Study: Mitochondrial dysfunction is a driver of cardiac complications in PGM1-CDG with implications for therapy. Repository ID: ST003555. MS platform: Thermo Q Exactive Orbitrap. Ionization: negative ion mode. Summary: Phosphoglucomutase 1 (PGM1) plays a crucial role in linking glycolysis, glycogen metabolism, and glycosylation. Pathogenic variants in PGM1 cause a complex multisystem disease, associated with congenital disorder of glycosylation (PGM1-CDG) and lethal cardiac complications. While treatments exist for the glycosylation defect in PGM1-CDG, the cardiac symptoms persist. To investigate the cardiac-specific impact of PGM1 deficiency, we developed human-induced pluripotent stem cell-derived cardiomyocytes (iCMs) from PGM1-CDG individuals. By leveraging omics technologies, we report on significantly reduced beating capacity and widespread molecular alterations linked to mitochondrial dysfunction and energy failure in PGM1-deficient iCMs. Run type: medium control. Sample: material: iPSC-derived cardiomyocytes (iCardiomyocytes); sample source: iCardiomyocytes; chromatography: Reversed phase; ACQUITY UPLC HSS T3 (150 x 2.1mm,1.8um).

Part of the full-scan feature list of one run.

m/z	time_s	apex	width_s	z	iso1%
100.934	1848	6.2e6	7	-	-
300.376	1848	4.9e6	12	1	15
255.367	1848	2.6e6	6	-	-
700.731	1848	1.8e6	14	1	58
678.737	1848	1.8e6	6	1	39
369.275	1848	1.8e6	13	-	-
110.976	1848	1.7e6	191	-	-
412.490	1848	1.6e6	14	-	-
599.655	1848	1.5e6	14	-	-
367.243	1848	1.3e6	29	1	17
255.555	1848	1.2e6	3	-	-
578.657	1848	8.6e5	7	-	-
484.384	1848	8.5e5	15	-	-
596.696	1848	7.3e5	7	-	-
286.238	1848	7.2e5	9	-	-
578.532	1848	7.1e5	14	-	-
98.939	1848	6.9e5	11	-	-
381.259	1848	6.9e5	15	-	-
564.475	1848	6.5e5	4	-	-
662.705	1848	6.4e5	11	-	-
682.768	1848	6.4e5	7	-	-
609.668	1848	6.1e5	10	-	-
694.695	1848	5.7e5	11	-	-
147.030	1848	5.5e5	3	-	-
521.591	1848	5.2e5	9	-	-
411.484	1848	5.1e5	13	-	-
658.684	1848	5.1e5	8	-	-
602.667	1848	4.8e5	15	-	-
608.660	1848	4.2e5	13	-	-
416.311	1848	4.0e5	13	-	-
445.320	1848	3.9e5	13	-	-
638.706	1848	3.9e5	3	-	-
481.523	1848	3.8e5	12	-	-
528.475	1848	3.7e5	9	-	-
506.731	1848	9.8e6	7	-	-
210.150	1848	8.1e6	7	-	-
413.374	1848	6.2e6	9	-	-
287.368	1848	3.1e6	12	1	20
505.725	1848	2.9e6	7	-	-
531.731	1848	2.4e6	13	1	29
